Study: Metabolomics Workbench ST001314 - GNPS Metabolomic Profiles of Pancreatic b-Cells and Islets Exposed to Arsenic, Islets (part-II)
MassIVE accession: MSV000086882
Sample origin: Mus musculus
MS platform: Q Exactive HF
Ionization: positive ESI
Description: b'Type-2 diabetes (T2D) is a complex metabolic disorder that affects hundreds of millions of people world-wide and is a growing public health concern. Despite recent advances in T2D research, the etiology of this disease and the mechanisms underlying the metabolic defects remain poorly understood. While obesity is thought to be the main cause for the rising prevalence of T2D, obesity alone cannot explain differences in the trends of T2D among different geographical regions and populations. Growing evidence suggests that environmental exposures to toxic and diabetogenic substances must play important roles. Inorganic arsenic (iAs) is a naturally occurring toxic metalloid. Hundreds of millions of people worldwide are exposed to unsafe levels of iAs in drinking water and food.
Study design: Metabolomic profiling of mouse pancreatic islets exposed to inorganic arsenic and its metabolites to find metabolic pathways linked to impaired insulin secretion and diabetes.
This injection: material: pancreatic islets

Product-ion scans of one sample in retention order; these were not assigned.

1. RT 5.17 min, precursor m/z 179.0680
- mz:72.9373 int:13
- mz:84.9596 int:32
- mz:90.9476 int:29
- mz:104.9632 int:32
- mz:118.9427 int:20
- mz:119.0182 int:25
- mz:122.9742 int:14
- mz:132.9553 int:28
- mz:132.9982 int:10
- mz:136.9535 int:22
- mz:147.0188 int:13
- mz:150.9680 int:27
- mz:159.0134 int:16
- mz:179.0643 int:100

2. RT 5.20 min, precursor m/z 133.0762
- mz:56.9424 int:29
- mz:68.9820 int:10
- mz:72.9372 int:23
- mz:74.9529 int:20
- mz:86.9926 int:11
- mz:88.9683 int:10
- mz:90.9477 int:36
- mz:102.9476 int:9
- mz:104.9634 int:51
- mz:105.0032 int:9
- mz:118.9425 int:17
- mz:119.0194 int:17
- mz:122.9741 int:9
- mz:133.0761 int:100

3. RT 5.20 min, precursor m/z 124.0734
- mz:78.9966 int:4
- mz:80.0495 int:3
- mz:86.9369 int:3
- mz:88.9524 int:10
- mz:93.0129 int:13
- mz:96.0433 int:7
- mz:97.0077 int:15
- mz:97.0645 int:3
- mz:111.0233 int:100

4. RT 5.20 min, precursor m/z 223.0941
- mz:84.9596 int:100
- mz:90.9481 int:19
- mz:145.9675 int:22
- mz:149.0250 int:30
- mz:149.9613 int:30
- mz:162.9996 int:61
- mz:163.0294 int:23
- mz:163.9773 int:21
- mz:177.9666 int:69
- mz:190.9949 int:27
- mz:192.9641 int:65
- mz:195.9777 int:25
- mz:208.9578 int:38
- mz:217.8814 int:29

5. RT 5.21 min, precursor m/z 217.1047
- mz:84.9595 int:6
- mz:154.9947 int:3
- mz:160.9161 int:3
- mz:170.9934 int:8
- mz:173.0066 int:10
- mz:184.9727 int:3
- mz:185.0068 int:21
- mz:186.9677 int:3
- mz:189.0028 int:19
- mz:199.0224 int:6
- mz:202.9647 int:8
- mz:203.0173 int:75
- mz:204.0146 int:3
- mz:217.1045 int:100

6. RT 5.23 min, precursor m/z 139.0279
- mz:74.0964 int:73
- mz:84.9597 int:100
- mz:88.9525 int:59
- mz:90.9520 int:3
- mz:96.0787 int:6
- mz:97.0075 int:3
- mz:97.0648 int:4
- mz:102.9700 int:16
- mz:106.9633 int:9
- mz:111.0229 int:16
- mz:112.9678 int:3
- mz:114.0888 int:17
- mz:120.9805 int:8
- mz:125.0393 int:9

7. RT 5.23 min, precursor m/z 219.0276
- mz:84.9596 int:5
- mz:147.0334 int:5
- mz:156.9909 int:5
- mz:172.9499 int:6
- mz:172.9871 int:4
- mz:175.0015 int:16
- mz:186.9993 int:15
- mz:189.0167 int:3
- mz:190.9945 int:16
- mz:191.0570 int:13
- mz:203.1438 int:5
- mz:205.0114 int:100
- mz:206.9807 int:4
- mz:219.0281 int:9

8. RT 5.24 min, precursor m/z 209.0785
- mz:84.9597 int:100
- mz:98.9868 int:11
- mz:102.9702 int:14
- mz:116.9969 int:5
- mz:120.9806 int:5
- mz:144.9906 int:18
- mz:145.9669 int:5
- mz:149.0122 int:6
- mz:163.0030 int:49
- mz:163.9770 int:5
- mz:177.0074 int:5
- mz:181.0097 int:5
- mz:192.0995 int:4
- mz:209.0782 int:59

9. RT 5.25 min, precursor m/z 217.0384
- mz:80.9477 int:4
- mz:84.9594 int:6
- mz:86.0961 int:7
- mz:152.9830 int:3
- mz:154.9950 int:6
- mz:170.9918 int:10
- mz:173.0061 int:15
- mz:185.0071 int:29
- mz:186.9687 int:5
- mz:187.0204 int:4
- mz:189.0031 int:26
- mz:199.0229 int:7
- mz:202.9655 int:10
- mz:203.0177 int:100

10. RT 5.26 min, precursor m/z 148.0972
- mz:84.9596 int:100
- mz:88.0754 int:3
- mz:102.9701 int:17
- mz:111.0232 int:5
- mz:120.9807 int:5
- mz:125.0022 int:3

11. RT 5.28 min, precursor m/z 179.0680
- mz:72.9372 int:14
- mz:84.9596 int:31
- mz:90.9476 int:25
- mz:103.9389 int:9
- mz:104.9629 int:34
- mz:118.9424 int:18
- mz:119.0191 int:21
- mz:122.9738 int:15
- mz:132.9552 int:27
- mz:136.9525 int:17
- mz:146.9956 int:10
- mz:150.9677 int:22
- mz:159.0129 int:17
- mz:179.0643 int:100

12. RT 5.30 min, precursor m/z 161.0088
- mz:96.9374 int:46
- mz:114.9480 int:27
- mz:115.0145 int:56
- mz:116.9653 int:26
- mz:127.0343 int:24
- mz:129.0305 int:53
- mz:130.9816 int:15
- mz:132.9573 int:48
- mz:132.9812 int:15
- mz:146.9730 int:27
- mz:146.9933 int:76
- mz:147.0226 int:16
- mz:159.0133 int:100
- mz:161.0098 int:44

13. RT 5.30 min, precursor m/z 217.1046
- mz:80.9473 int:3
- mz:84.9591 int:6
- mz:154.9954 int:4
- mz:170.9906 int:4
- mz:173.0064 int:10
- mz:174.9856 int:3
- mz:185.0060 int:21
- mz:186.9690 int:3
- mz:189.0011 int:14
- mz:199.0208 int:4
- mz:202.9643 int:11
- mz:203.0165 int:68
- mz:204.0152 int:3
- mz:217.1046 int:100

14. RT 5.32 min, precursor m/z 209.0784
- mz:84.9596 int:100
- mz:98.9863 int:10
- mz:102.9702 int:17
- mz:116.9969 int:6
- mz:120.9806 int:4
- mz:131.0017 int:5
- mz:144.9935 int:22
- mz:145.9671 int:5
- mz:149.0123 int:7
- mz:163.0025 int:47
- mz:163.9775 int:5
- mz:177.0074 int:7
- mz:181.0086 int:6
- mz:209.0782 int:77

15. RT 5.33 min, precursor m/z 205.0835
- mz:84.9597 int:13
- mz:127.9557 int:7
- mz:144.9924 int:7
- mz:145.9663 int:19
- mz:147.0416 int:6
- mz:159.9459 int:6
- mz:163.0023 int:14
- mz:163.9769 int:17
- mz:172.9861 int:12
- mz:176.9794 int:8
- mz:177.9562 int:37
- mz:190.9960 int:100
- mz:191.9709 int:29
- mz:205.0818 int:15

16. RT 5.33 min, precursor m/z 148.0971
- mz:84.9596 int:100
- mz:88.0756 int:3
- mz:102.9700 int:17
- mz:111.0229 int:5
- mz:120.9806 int:5
- mz:125.0024 int:4

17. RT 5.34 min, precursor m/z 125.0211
- mz:78.9970 int:4
- mz:79.0541 int:4
- mz:88.9521 int:11
- mz:93.0125 int:12
- mz:97.0071 int:20
- mz:97.0646 int:5
- mz:111.0231 int:100

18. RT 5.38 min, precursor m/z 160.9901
- mz:96.9376 int:45
- mz:114.9483 int:30
- mz:115.0146 int:64
- mz:116.9658 int:21
- mz:127.0342 int:22
- mz:129.0305 int:55
- mz:130.9814 int:15
- mz:132.9570 int:46
- mz:132.9806 int:13
- mz:133.0240 int:14
- mz:146.9731 int:28
- mz:146.9935 int:85
- mz:147.0215 int:15
- mz:159.0132 int:100

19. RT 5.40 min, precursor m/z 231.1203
- mz:84.9595 int:11
- mz:168.9757 int:5
- mz:183.9122 int:18
- mz:184.9700 int:9
- mz:185.0044 int:5
- mz:187.0226 int:6
- mz:198.9869 int:27
- mz:199.0242 int:7
- mz:199.9444 int:6
- mz:201.9231 int:9
- mz:203.0183 int:12
- mz:217.0348 int:20
- mz:217.9546 int:8
- mz:231.1221 int:100

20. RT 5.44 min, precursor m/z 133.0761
- mz:56.9424 int:41
- mz:68.9821 int:22
- mz:72.9370 int:29
- mz:74.9526 int:22
- mz:86.9527 int:13
- mz:86.9923 int:20
- mz:88.9680 int:17
- mz:90.9477 int:49
- mz:102.9476 int:13
- mz:104.9633 int:72
- mz:118.9428 int:26
- mz:119.0187 int:25
- mz:122.9741 int:13
- mz:133.0761 int:100

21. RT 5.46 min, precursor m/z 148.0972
- mz:84.9596 int:100
- mz:88.0754 int:3
- mz:102.9701 int:17
- mz:111.0231 int:5
- mz:120.9807 int:5
- mz:121.0274 int:4
- mz:125.0025 int:4

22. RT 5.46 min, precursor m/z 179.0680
- mz:72.9372 int:14
- mz:84.9595 int:28
- mz:86.9549 int:9
- mz:90.9475 int:25
- mz:104.9632 int:27
- mz:118.9420 int:14
- mz:119.0176 int:19
- mz:122.9740 int:11
- mz:132.9549 int:23
- mz:136.9529 int:14
- mz:147.0190 int:9
- mz:150.9678 int:22
- mz:159.0127 int:13
- mz:179.0640 int:100

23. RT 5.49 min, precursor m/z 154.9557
- mz:84.9597 int:4
- mz:86.9538 int:4
- mz:90.9031 int:6
- mz:95.0081 int:5
- mz:99.0031 int:11
- mz:104.9628 int:4
- mz:108.9589 int:3
- mz:113.0187 int:100
- mz:123.0028 int:9
- mz:127.0344 int:5
- mz:140.9404 int:5
- mz:141.0129 int:56

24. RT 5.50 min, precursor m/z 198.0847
- mz:106.9432 int:26
- mz:108.9593 int:42
- mz:130.9815 int:13
- mz:136.9544 int:11
- mz:144.0147 int:28
- mz:144.9978 int:37
- mz:153.9691 int:20
- mz:154.9645 int:46
- mz:158.0162 int:17
- mz:159.0132 int:100
- mz:172.9493 int:11
- mz:186.0240 int:16
- mz:186.9648 int:12
- mz:187.0194 int:88

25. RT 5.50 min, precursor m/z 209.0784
- mz:84.9597 int:100
- mz:98.9868 int:9
- mz:102.9704 int:15
- mz:116.9967 int:5
- mz:120.9804 int:4
- mz:135.0077 int:3
- mz:144.9939 int:18
- mz:145.9665 int:4
- mz:149.0120 int:6
- mz:163.0021 int:45
- mz:163.9772 int:4
- mz:177.0084 int:4
- mz:181.0072 int:6
- mz:209.0782 int:33

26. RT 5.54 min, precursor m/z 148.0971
- mz:84.9597 int:100
- mz:102.9702 int:17
- mz:111.0231 int:5
- mz:120.9806 int:5
- mz:125.0023 int:3

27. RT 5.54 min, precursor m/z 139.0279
- mz:74.0964 int:99
- mz:84.9596 int:100
- mz:88.9525 int:64
- mz:93.0698 int:4
- mz:96.0776 int:4
- mz:97.0642 int:5
- mz:102.9706 int:23
- mz:106.9631 int:9
- mz:111.0229 int:15
- mz:114.0888 int:20
- mz:120.9809 int:5
- mz:121.0403 int:4
- mz:121.0637 int:4
- mz:125.0384 int:9

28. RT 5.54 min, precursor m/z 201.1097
- mz:106.9433 int:14
- mz:108.9593 int:21
- mz:114.0536 int:4
- mz:124.9548 int:4
- mz:130.9810 int:6
- mz:132.9018 int:4
- mz:144.0131 int:17
- mz:144.9970 int:22
- mz:154.9649 int:26
- mz:159.0132 int:55
- mz:172.9498 int:5
- mz:186.9658 int:7
- mz:187.0193 int:52
- mz:201.1099 int:100

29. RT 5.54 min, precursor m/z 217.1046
- mz:84.9596 int:5
- mz:154.9946 int:5
- mz:158.9904 int:3
- mz:170.9899 int:5
- mz:173.0053 int:12
- mz:185.0064 int:22
- mz:186.9675 int:3
- mz:189.0002 int:17
- mz:198.9858 int:4
- mz:199.0229 int:4
- mz:202.9649 int:11
- mz:203.0166 int:70
- mz:204.0182 int:4
- mz:217.1046 int:100

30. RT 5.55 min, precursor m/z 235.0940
- mz:84.9596 int:8
- mz:145.0179 int:5
- mz:163.0280 int:17
- mz:179.1066 int:6
- mz:189.0447 int:12
- mz:190.9680 int:13
- mz:191.9685 int:8
- mz:202.9723 int:6
- mz:203.0228 int:5
- mz:207.0550 int:31
- mz:220.9052 int:7
- mz:220.9821 int:22
- mz:221.9788 int:12
- mz:235.0941 int:100

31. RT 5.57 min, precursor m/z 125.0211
- mz:78.9976 int:4
- mz:88.9526 int:9
- mz:93.0128 int:11
- mz:97.0075 int:17
- mz:97.0649 int:5
- mz:111.0233 int:100

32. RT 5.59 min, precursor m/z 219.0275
- mz:84.9596 int:5
- mz:156.9903 int:3
- mz:172.9489 int:5
- mz:175.0017 int:16
- mz:186.9993 int:15
- mz:190.9954 int:17
- mz:191.0555 int:7
- mz:203.1434 int:4
- mz:205.0116 int:100

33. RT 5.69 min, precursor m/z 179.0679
- mz:72.9369 int:28
- mz:84.9594 int:100
- mz:86.9549 int:31
- mz:90.9477 int:63
- mz:104.9634 int:72
- mz:118.9426 int:41
- mz:119.0187 int:61
- mz:132.9553 int:65
- mz:136.9524 int:36
- mz:146.9936 int:23
- mz:147.0208 int:31
- mz:147.9659 int:26
- mz:150.9681 int:52
- mz:159.0131 int:26

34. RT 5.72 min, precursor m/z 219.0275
- mz:84.9594 int:5
- mz:156.9912 int:3
- mz:172.9500 int:6
- mz:172.9861 int:3
- mz:173.0123 int:3
- mz:175.0009 int:16
- mz:186.9995 int:15
- mz:190.9943 int:17
- mz:191.0560 int:7
- mz:203.1438 int:5
- mz:205.0111 int:100

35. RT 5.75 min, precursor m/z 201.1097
- mz:106.9432 int:28
- mz:108.9591 int:40
- mz:114.0552 int:7
- mz:116.9657 int:8
- mz:130.9817 int:10
- mz:132.9028 int:8
- mz:136.9543 int:8
- mz:144.0132 int:30
- mz:144.9970 int:37
- mz:154.9647 int:44
- mz:159.0128 int:100
- mz:172.9505 int:8
- mz:186.9649 int:9
- mz:187.0191 int:93

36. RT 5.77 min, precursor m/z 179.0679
- mz:72.9369 int:39
- mz:84.9598 int:100
- mz:86.9549 int:35
- mz:90.9478 int:67
- mz:104.9635 int:98
- mz:118.9423 int:39
- mz:119.0186 int:63
- mz:122.9740 int:40
- mz:132.9555 int:72
- mz:136.9532 int:44
- mz:147.0184 int:32
- mz:147.9657 int:32
- mz:150.9679 int:66
- mz:159.0130 int:37

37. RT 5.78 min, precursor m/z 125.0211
- mz:78.9967 int:5
- mz:88.9524 int:8
- mz:93.0125 int:12
- mz:97.0078 int:18
- mz:97.0643 int:8
- mz:111.0233 int:100

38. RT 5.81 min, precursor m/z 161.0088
- mz:96.9377 int:43
- mz:114.9479 int:32
- mz:115.0145 int:80
- mz:116.9655 int:27
- mz:127.0346 int:31
- mz:129.0302 int:71
- mz:130.9821 int:20
- mz:132.9587 int:53
- mz:133.0244 int:17
- mz:146.9728 int:26
- mz:146.9931 int:84
- mz:147.0207 int:17
- mz:159.0132 int:100
- mz:161.0105 int:36

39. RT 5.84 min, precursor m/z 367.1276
- mz:163.0281 int:6
- mz:189.0433 int:9
- mz:207.0538 int:11
- mz:233.0693 int:18
- mz:251.0800 int:8
- mz:277.0952 int:20
- mz:321.1216 int:100
- mz:322.1247 int:6

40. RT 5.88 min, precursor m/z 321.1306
- mz:84.9602 int:5
- mz:145.0184 int:7
- mz:163.0257 int:8
- mz:189.0441 int:9
- mz:207.0557 int:11
- mz:216.8749 int:5
- mz:233.0703 int:14
- mz:251.0808 int:8
- mz:277.0974 int:18
- mz:288.9195 int:5
- mz:292.9015 int:5
- mz:303.1408 int:26
- mz:306.9266 int:9
- mz:321.1351 int:100

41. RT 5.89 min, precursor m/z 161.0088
- mz:96.9377 int:52
- mz:114.9484 int:32
- mz:115.0145 int:84
- mz:116.9655 int:23
- mz:127.0345 int:36
- mz:129.0304 int:75
- mz:130.9820 int:16
- mz:132.9578 int:53
- mz:133.0243 int:15
- mz:146.9732 int:29
- mz:146.9938 int:81
- mz:147.0211 int:17
- mz:159.0132 int:100
- mz:161.0102 int:34

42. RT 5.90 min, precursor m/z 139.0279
- mz:74.0964 int:100
- mz:84.9597 int:98
- mz:88.9525 int:71
- mz:93.0697 int:4
- mz:96.0782 int:7
- mz:102.9705 int:25
- mz:106.9628 int:8
- mz:111.0238 int:21
- mz:114.0891 int:20
- mz:120.9801 int:8
- mz:121.0390 int:5
- mz:125.0386 int:13

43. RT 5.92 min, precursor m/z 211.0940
- mz:80.9472 int:5
- mz:84.9585 int:8
- mz:104.9623 int:8
- mz:123.0410 int:14
- mz:132.9015 int:5
- mz:132.9577 int:14
- mz:150.9397 int:5
- mz:150.9679 int:20
- mz:164.9483 int:5
- mz:164.9774 int:4
- mz:182.9816 int:5
- mz:193.0851 int:4
- mz:196.9935 int:6
- mz:211.0924 int:100

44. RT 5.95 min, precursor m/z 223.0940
- mz:84.9598 int:15
- mz:90.9475 int:4
- mz:145.9659 int:5
- mz:149.0231 int:4
- mz:149.9615 int:3
- mz:162.9984 int:6
- mz:163.9768 int:6
- mz:177.9662 int:11
- mz:190.9954 int:3
- mz:192.9640 int:4
- mz:195.9787 int:4
- mz:208.9572 int:3
- mz:217.1013 int:5
- mz:223.0940 int:100

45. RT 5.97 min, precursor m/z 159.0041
- mz:80.9448 int:16
- mz:96.9375 int:49
- mz:113.0191 int:17
- mz:114.9480 int:34
- mz:115.0145 int:100
- mz:116.9653 int:30
- mz:127.0346 int:36
- mz:129.0301 int:88
- mz:130.9818 int:18
- mz:132.9589 int:56
- mz:133.0242 int:19
- mz:146.9731 int:36
- mz:146.9936 int:94
- mz:147.0213 int:20

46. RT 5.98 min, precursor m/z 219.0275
- mz:84.9600 int:6
- mz:154.9396 int:4
- mz:156.9911 int:4
- mz:172.9497 int:5
- mz:175.0009 int:16
- mz:186.9990 int:13
- mz:190.9956 int:18
- mz:191.0576 int:7
- mz:203.1432 int:4
- mz:205.0115 int:100
- mz:205.0552 int:3

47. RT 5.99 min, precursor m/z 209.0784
- mz:84.9596 int:100
- mz:98.9868 int:9
- mz:102.9702 int:15
- mz:116.9988 int:5
- mz:120.9806 int:4
- mz:144.9940 int:19
- mz:145.9665 int:4
- mz:149.0126 int:5
- mz:163.0024 int:42
- mz:163.9774 int:4
- mz:177.0090 int:5
- mz:181.0092 int:5
- mz:209.0782 int:55

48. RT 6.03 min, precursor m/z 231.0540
- mz:84.9592 int:7
- mz:181.0172 int:7
- mz:183.9109 int:6
- mz:184.9687 int:5
- mz:187.0216 int:3
- mz:198.9856 int:14
- mz:199.0271 int:45
- mz:201.9221 int:3
- mz:203.0161 int:6
- mz:217.0378 int:100
- mz:217.9534 int:4

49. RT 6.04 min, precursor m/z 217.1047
- mz:84.9601 int:5
- mz:154.9947 int:5
- mz:170.9911 int:5
- mz:173.0057 int:13
- mz:173.0810 int:3
- mz:185.0066 int:24
- mz:186.9691 int:5
- mz:187.0226 int:4
- mz:189.0002 int:17
- mz:199.0254 int:16
- mz:202.9651 int:10
- mz:203.0158 int:71
- mz:204.0174 int:4
- mz:217.1053 int:100

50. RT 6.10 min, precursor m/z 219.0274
- mz:84.9596 int:5
- mz:156.9915 int:3
- mz:172.9484 int:3
- mz:175.0009 int:16
- mz:186.9997 int:15
- mz:190.9952 int:18
- mz:191.0600 int:4
- mz:203.1431 int:3
- mz:205.0115 int:100

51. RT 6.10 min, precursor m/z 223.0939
- mz:84.9597 int:28
- mz:90.9478 int:5
- mz:144.9936 int:5
- mz:145.9667 int:9
- mz:149.0233 int:6
- mz:149.9612 int:6
- mz:163.0012 int:12
- mz:163.0294 int:4
- mz:163.9766 int:9
- mz:177.9656 int:21
- mz:192.9637 int:6
- mz:195.9758 int:6
- mz:208.9560 int:6
- mz:223.0943 int:100

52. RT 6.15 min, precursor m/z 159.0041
- mz:96.9375 int:46
- mz:113.0195 int:14
- mz:114.9484 int:31
- mz:115.0145 int:100
- mz:116.9655 int:28
- mz:127.0349 int:41
- mz:129.0303 int:87
- mz:130.9815 int:15
- mz:132.9589 int:48
- mz:133.0256 int:19
- mz:144.9988 int:13
- mz:146.9731 int:41
- mz:146.9936 int:77
- mz:147.0216 int:19

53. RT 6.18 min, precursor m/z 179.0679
- mz:72.9367 int:32
- mz:84.9596 int:100
- mz:86.9547 int:35
- mz:90.9475 int:56
- mz:103.9388 int:29
- mz:104.9628 int:71
- mz:118.9426 int:44
- mz:119.0184 int:74
- mz:132.9559 int:74
- mz:136.9531 int:42
- mz:146.9945 int:25
- mz:147.0192 int:33
- mz:150.9675 int:58
- mz:159.0128 int:33

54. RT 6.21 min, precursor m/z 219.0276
- mz:84.9602 int:5
- mz:156.9923 int:5
- mz:172.9511 int:4
- mz:172.9869 int:3
- mz:175.0008 int:16
- mz:187.0000 int:16
- mz:190.9944 int:18
- mz:191.0605 int:4
- mz:203.1449 int:4
- mz:205.0114 int:100
- mz:206.9826 int:4

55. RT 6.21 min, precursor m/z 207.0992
- mz:84.9596 int:50
- mz:98.9599 int:19
- mz:100.9914 int:17
- mz:146.9679 int:26
- mz:146.9971 int:21
- mz:160.9580 int:16
- mz:164.0397 int:43
- mz:164.9787 int:25
- mz:165.0080 int:43
- mz:174.9918 int:17
- mz:178.9571 int:55
- mz:192.9727 int:37
- mz:193.0028 int:29
- mz:207.1007 int:100

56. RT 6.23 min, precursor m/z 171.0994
- mz:72.0446 int:5
- mz:78.9498 int:5
- mz:88.9526 int:27
- mz:89.0710 int:10
- mz:112.9660 int:10
- mz:114.9707 int:9
- mz:115.9700 int:5
- mz:128.9863 int:12
- mz:129.9857 int:7
- mz:143.0021 int:7
- mz:155.0022 int:7
- mz:157.0179 int:100
- mz:158.0170 int:61
- mz:171.0996 int:11

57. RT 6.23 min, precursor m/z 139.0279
- mz:74.0964 int:100
- mz:84.9596 int:75
- mz:88.9524 int:60
- mz:90.9520 int:5
- mz:96.0793 int:4
- mz:97.0653 int:4
- mz:102.9700 int:14
- mz:106.9632 int:12
- mz:111.0226 int:17
- mz:114.0894 int:16
- mz:120.9815 int:6
- mz:121.0401 int:3
- mz:124.9738 int:4
- mz:125.0394 int:12

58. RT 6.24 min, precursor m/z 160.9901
- mz:96.9377 int:49
- mz:113.0188 int:14
- mz:114.9480 int:35
- mz:115.0144 int:95
- mz:116.9651 int:24
- mz:127.0345 int:40
- mz:129.0302 int:91
- mz:130.9817 int:17
- mz:132.9573 int:52
- mz:133.0242 int:18
- mz:146.9728 int:31
- mz:146.9928 int:81
- mz:147.0197 int:18
- mz:159.0134 int:100

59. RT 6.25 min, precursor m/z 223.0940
- mz:84.9595 int:32
- mz:90.9473 int:7
- mz:105.9351 int:7
- mz:145.9669 int:14
- mz:149.9620 int:11
- mz:162.9992 int:17
- mz:163.0290 int:7
- mz:163.9769 int:12
- mz:167.9710 int:7
- mz:177.9658 int:23
- mz:190.9945 int:7
- mz:195.9770 int:8
- mz:208.9571 int:8
- mz:223.0934 int:100

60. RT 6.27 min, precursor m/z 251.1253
- mz:84.9594 int:1
- mz:98.9841 int:3
- mz:174.9538 int:1
- mz:188.9692 int:7
- mz:192.9646 int:3
- mz:204.9652 int:1
- mz:206.9798 int:19
- mz:207.9806 int:2
- mz:218.9800 int:7
- mz:220.9963 int:2
- mz:222.9751 int:1
- mz:236.9910 int:14
- mz:237.9925 int:1
- mz:251.1259 int:100

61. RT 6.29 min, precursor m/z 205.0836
- mz:84.9595 int:11
- mz:127.9561 int:8
- mz:144.9925 int:8
- mz:145.9665 int:22
- mz:158.9644 int:9
- mz:159.9464 int:8
- mz:163.0022 int:15
- mz:163.9768 int:19
- mz:172.9856 int:10
- mz:176.9795 int:7
- mz:177.9562 int:36
- mz:190.9958 int:100
- mz:191.9705 int:30
- mz:205.0806 int:31

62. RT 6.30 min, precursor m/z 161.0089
- mz:96.9377 int:41
- mz:113.0191 int:16
- mz:114.9485 int:31
- mz:115.0146 int:100
- mz:116.9659 int:26
- mz:127.0345 int:39
- mz:129.0303 int:83
- mz:130.9812 int:15
- mz:132.9587 int:43
- mz:146.9731 int:29
- mz:146.9934 int:76
- mz:147.0206 int:17
- mz:159.0134 int:93
- mz:161.0102 int:27

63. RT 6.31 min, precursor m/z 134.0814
- mz:84.9596 int:100
- mz:102.9701 int:17
- mz:120.9809 int:4

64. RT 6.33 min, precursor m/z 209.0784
- mz:84.9597 int:88
- mz:98.9866 int:8
- mz:102.9702 int:13
- mz:116.9986 int:5
- mz:120.9805 int:3
- mz:144.9943 int:14
- mz:145.9668 int:3
- mz:149.0125 int:4
- mz:163.0019 int:33
- mz:177.0082 int:4
- mz:181.0105 int:5
- mz:209.0781 int:100

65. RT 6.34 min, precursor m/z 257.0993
- mz:84.9596 int:25
- mz:199.0640 int:20
- mz:200.9183 int:17
- mz:204.9498 int:10
- mz:210.9494 int:10
- mz:214.9322 int:13
- mz:216.9133 int:15
- mz:217.0739 int:8
- mz:224.9177 int:11
- mz:234.9226 int:14
- mz:242.9290 int:90
- mz:243.0525 int:44
- mz:243.9317 int:8
- mz:257.0994 int:100

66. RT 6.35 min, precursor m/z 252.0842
- mz:84.9594 int:6
- mz:98.9835 int:9
- mz:149.0557 int:5
- mz:189.9692 int:8
- mz:205.0784 int:9
- mz:207.9800 int:25
- mz:208.9774 int:11
- mz:219.9809 int:10
- mz:224.9344 int:5
- mz:227.0883 int:5
- mz:236.0904 int:4
- mz:237.9909 int:18
- mz:238.9892 int:7
- mz:252.0834 int:100

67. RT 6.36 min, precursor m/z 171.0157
- mz:72.0442 int:4
- mz:78.9499 int:8
- mz:88.9525 int:30
- mz:89.0709 int:10
- mz:96.9604 int:5
- mz:112.9662 int:8
- mz:114.9711 int:6
- mz:128.9863 int:9
- mz:129.9858 int:4
- mz:143.0017 int:7
- mz:155.0025 int:8
- mz:157.0179 int:100
- mz:158.0171 int:47

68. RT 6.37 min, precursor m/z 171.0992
- mz:72.0440 int:2
- mz:78.9493 int:3
- mz:88.9524 int:11
- mz:89.0704 int:3
- mz:112.9662 int:3
- mz:114.9705 int:2
- mz:128.9866 int:3
- mz:143.0022 int:2
- mz:155.0017 int:2
- mz:156.0012 int:2
- mz:157.0177 int:33
- mz:157.0467 int:2
- mz:158.0168 int:20
- mz:171.0988 int:100

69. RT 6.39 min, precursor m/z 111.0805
- mz:55.0545 int:15
- mz:68.0498 int:10
- mz:70.0652 int:5
- mz:78.9966 int:5
- mz:83.0492 int:7
- mz:83.0602 int:12
- mz:83.0852 int:6
- mz:91.0541 int:8
- mz:93.0702 int:17
- mz:94.0298 int:6
- mz:94.0648 int:6
- mz:97.0077 int:6
- mz:111.0806 int:100

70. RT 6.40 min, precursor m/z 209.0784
- mz:84.9596 int:100
- mz:98.9866 int:9
- mz:102.9700 int:15
- mz:116.9987 int:6
- mz:120.9797 int:4
- mz:144.9940 int:18
- mz:149.0123 int:4
- mz:163.0020 int:41
- mz:177.0085 int:5
- mz:181.0084 int:5
- mz:209.0788 int:18

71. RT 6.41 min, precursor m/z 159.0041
- mz:96.9377 int:42
- mz:114.9485 int:30
- mz:115.0145 int:100
- mz:116.9655 int:26
- mz:127.0347 int:40
- mz:129.0305 int:87
- mz:130.9814 int:15
- mz:132.9589 int:43
- mz:133.0249 int:20
- mz:133.0640 int:12
- mz:144.9980 int:11
- mz:146.9731 int:30
- mz:146.9933 int:75
- mz:147.0202 int:18

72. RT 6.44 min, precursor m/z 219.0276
- mz:84.9594 int:5
- mz:130.0939 int:3
- mz:172.9482 int:4
- mz:173.0126 int:3
- mz:175.0013 int:16
- mz:187.0004 int:15
- mz:190.9940 int:18
- mz:191.0592 int:4
- mz:205.0115 int:100
- mz:219.0238 int:11

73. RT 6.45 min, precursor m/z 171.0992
- mz:72.0438 int:4
- mz:78.9492 int:6
- mz:88.9523 int:29
- mz:89.0707 int:9
- mz:112.9657 int:9
- mz:114.9703 int:8
- mz:128.9865 int:12
- mz:129.9850 int:6
- mz:143.0015 int:7
- mz:144.0007 int:4
- mz:155.0017 int:6
- mz:157.0176 int:100
- mz:158.0168 int:58
- mz:171.0987 int:48

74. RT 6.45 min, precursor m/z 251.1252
- mz:98.9843 int:6
- mz:174.9548 int:3
- mz:188.9695 int:15
- mz:192.9653 int:5
- mz:204.9659 int:3
- mz:205.0132 int:3
- mz:206.9798 int:44
- mz:207.9790 int:3
- mz:218.9803 int:15
- mz:220.9950 int:4
- mz:222.9780 int:3
- mz:232.9253 int:3
- mz:236.9907 int:31
- mz:251.1267 int:100

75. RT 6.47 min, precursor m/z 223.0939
- mz:84.9596 int:25
- mz:102.9697 int:5
- mz:145.9666 int:9
- mz:149.0235 int:6
- mz:149.9608 int:10
- mz:162.9981 int:12
- mz:163.9771 int:10
- mz:177.9644 int:20
- mz:177.9972 int:5
- mz:192.9636 int:5
- mz:195.9768 int:8
- mz:205.0808 int:13
- mz:208.9572 int:8
- mz:223.0934 int:100

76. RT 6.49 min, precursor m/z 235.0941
- mz:84.9595 int:13
- mz:100.9908 int:11
- mz:119.0010 int:13
- mz:145.0179 int:10
- mz:163.0274 int:34
- mz:179.1066 int:9
- mz:189.0444 int:29
- mz:190.9671 int:18
- mz:191.9685 int:9
- mz:203.0198 int:9
- mz:207.0541 int:85
- mz:220.9815 int:31
- mz:221.9787 int:22
- mz:235.0937 int:100

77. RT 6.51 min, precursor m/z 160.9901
- mz:96.9376 int:47
- mz:113.0190 int:14
- mz:114.9482 int:29
- mz:115.0145 int:100
- mz:116.9656 int:23
- mz:127.0343 int:40
- mz:129.0304 int:90
- mz:130.9817 int:15
- mz:132.9575 int:48
- mz:133.0245 int:18
- mz:146.9729 int:28
- mz:146.9932 int:76
- mz:147.0202 int:17
- mz:159.0133 int:100

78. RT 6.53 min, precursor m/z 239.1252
- mz:84.9596 int:3
- mz:123.0418 int:2
- mz:163.0741 int:4
- mz:176.9523 int:1
- mz:181.9170 int:2
- mz:193.0853 int:1
- mz:194.9611 int:6
- mz:206.9619 int:2
- mz:207.1001 int:1
- mz:208.9770 int:2
- mz:210.9576 int:1
- mz:221.1154 int:21
- mz:224.9710 int:11
- mz:239.1271 int:100

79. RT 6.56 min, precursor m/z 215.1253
- mz:74.0959 int:2
- mz:84.9593 int:3
- mz:132.9029 int:10
- mz:141.0004 int:2
- mz:142.0036 int:3
- mz:157.0256 int:4
- mz:159.0306 int:2
- mz:168.9248 int:2
- mz:182.9025 int:12
- mz:186.9358 int:3
- mz:200.9516 int:3
- mz:200.9873 int:2
- mz:201.0426 int:2
- mz:215.1257 int:100

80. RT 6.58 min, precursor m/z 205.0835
- mz:84.9597 int:15
- mz:96.9626 int:7
- mz:144.9918 int:8
- mz:145.9664 int:21
- mz:158.9640 int:8
- mz:159.9459 int:7
- mz:163.0021 int:15
- mz:163.9771 int:19
- mz:172.9845 int:12
- mz:176.9804 int:9
- mz:177.9562 int:39
- mz:190.9960 int:100
- mz:191.9701 int:32
- mz:205.0828 int:65

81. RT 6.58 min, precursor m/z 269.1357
- mz:84.9600 int:18
- mz:123.0415 int:57
- mz:148.8982 int:4
- mz:181.0836 int:100
- mz:192.9663 int:5
- mz:210.8971 int:5
- mz:222.9003 int:7
- mz:222.9761 int:10
- mz:228.9080 int:7
- mz:236.9242 int:4
- mz:237.0455 int:7
- mz:237.1099 int:5
- mz:240.9076 int:16
- mz:269.1395 int:91

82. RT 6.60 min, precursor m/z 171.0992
- mz:72.0445 int:5
- mz:78.9498 int:6
- mz:88.9526 int:29
- mz:89.0711 int:9
- mz:112.9657 int:10
- mz:114.9707 int:9
- mz:115.9702 int:5
- mz:128.9866 int:12
- mz:129.9856 int:7
- mz:143.0028 int:6
- mz:155.0022 int:7
- mz:157.0179 int:100
- mz:158.0170 int:62
- mz:171.0995 int:21

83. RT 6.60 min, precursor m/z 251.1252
- mz:84.9601 int:4
- mz:98.9841 int:8
- mz:174.9537 int:4
- mz:188.9692 int:21
- mz:192.9640 int:10
- mz:204.9635 int:4
- mz:205.0102 int:4
- mz:206.9799 int:58
- mz:207.9812 int:5
- mz:218.9804 int:23
- mz:220.9974 int:5
- mz:222.9761 int:5
- mz:236.9911 int:42
- mz:251.1281 int:100

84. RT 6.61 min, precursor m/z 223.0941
- mz:84.9597 int:29
- mz:105.9344 int:7
- mz:145.9675 int:9
- mz:149.9615 int:8
- mz:162.9999 int:12
- mz:163.0316 int:10
- mz:163.9772 int:9
- mz:164.0400 int:17
- mz:177.0487 int:29
- mz:177.9654 int:27
- mz:195.9786 int:9
- mz:205.0436 int:43
- mz:205.0849 int:16
- mz:223.0954 int:100

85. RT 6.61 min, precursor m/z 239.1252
- mz:89.0602 int:4
- mz:123.0437 int:6
- mz:181.0863 int:5
- mz:181.9182 int:3
- mz:194.9610 int:15
- mz:199.9289 int:4
- mz:206.9630 int:5
- mz:207.1001 int:10
- mz:208.9803 int:7
- mz:210.9559 int:3
- mz:221.1174 int:14
- mz:224.9278 int:5
- mz:224.9743 int:25
- mz:239.1288 int:100

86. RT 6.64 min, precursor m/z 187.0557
- mz:80.9451 int:24
- mz:108.9588 int:10
- mz:113.0189 int:26
- mz:116.9662 int:39
- mz:122.9287 int:10
- mz:130.9819 int:19
- mz:131.9534 int:15
- mz:140.9397 int:16
- mz:141.0137 int:55
- mz:144.9617 int:11
- mz:144.9975 int:40
- mz:154.9855 int:15
- mz:159.9846 int:19
- mz:172.9923 int:100

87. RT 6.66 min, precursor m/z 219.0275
- mz:84.9599 int:5
- mz:156.9915 int:4
- mz:172.9514 int:3
- mz:172.9866 int:3
- mz:175.0019 int:17
- mz:186.9986 int:13
- mz:190.9946 int:18
- mz:191.0603 int:4
- mz:203.1430 int:4
- mz:205.0117 int:100
- mz:219.0241 int:10

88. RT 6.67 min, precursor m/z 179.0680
- mz:72.9369 int:29
- mz:84.9596 int:100
- mz:86.9545 int:32
- mz:90.9477 int:59
- mz:104.9629 int:65
- mz:118.9421 int:32
- mz:119.0186 int:67
- mz:122.9736 int:30
- mz:132.9566 int:71
- mz:136.9528 int:32
- mz:147.0178 int:29
- mz:150.9669 int:45
- mz:159.0130 int:28
- mz:164.0394 int:54

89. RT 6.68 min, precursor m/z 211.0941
- mz:80.9477 int:8
- mz:84.9596 int:11
- mz:90.9474 int:6
- mz:104.9640 int:8
- mz:121.0623 int:5
- mz:123.0414 int:20
- mz:132.9023 int:8
- mz:132.9592 int:12
- mz:137.0579 int:9
- mz:150.9694 int:17
- mz:164.9479 int:6
- mz:179.0279 int:7
- mz:197.0004 int:5
- mz:211.0927 int:100

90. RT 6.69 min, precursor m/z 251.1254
- mz:98.9843 int:14
- mz:174.9545 int:5
- mz:188.9694 int:35
- mz:192.9642 int:14
- mz:204.9645 int:7
- mz:205.0121 int:9
- mz:206.9798 int:100
- mz:207.9803 int:8
- mz:218.9804 int:35
- mz:220.9940 int:8
- mz:222.9757 int:8
- mz:232.9275 int:4
- mz:236.9910 int:64
- mz:237.9926 int:6

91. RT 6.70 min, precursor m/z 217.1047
- mz:84.9592 int:6
- mz:152.9489 int:2
- mz:154.9937 int:5
- mz:170.9892 int:5
- mz:173.0058 int:12
- mz:185.0063 int:25
- mz:186.9668 int:6
- mz:187.0197 int:4
- mz:189.0016 int:18
- mz:189.0407 int:3
- mz:199.0206 int:7
- mz:202.9617 int:12
- mz:203.0156 int:76
- mz:217.1036 int:100
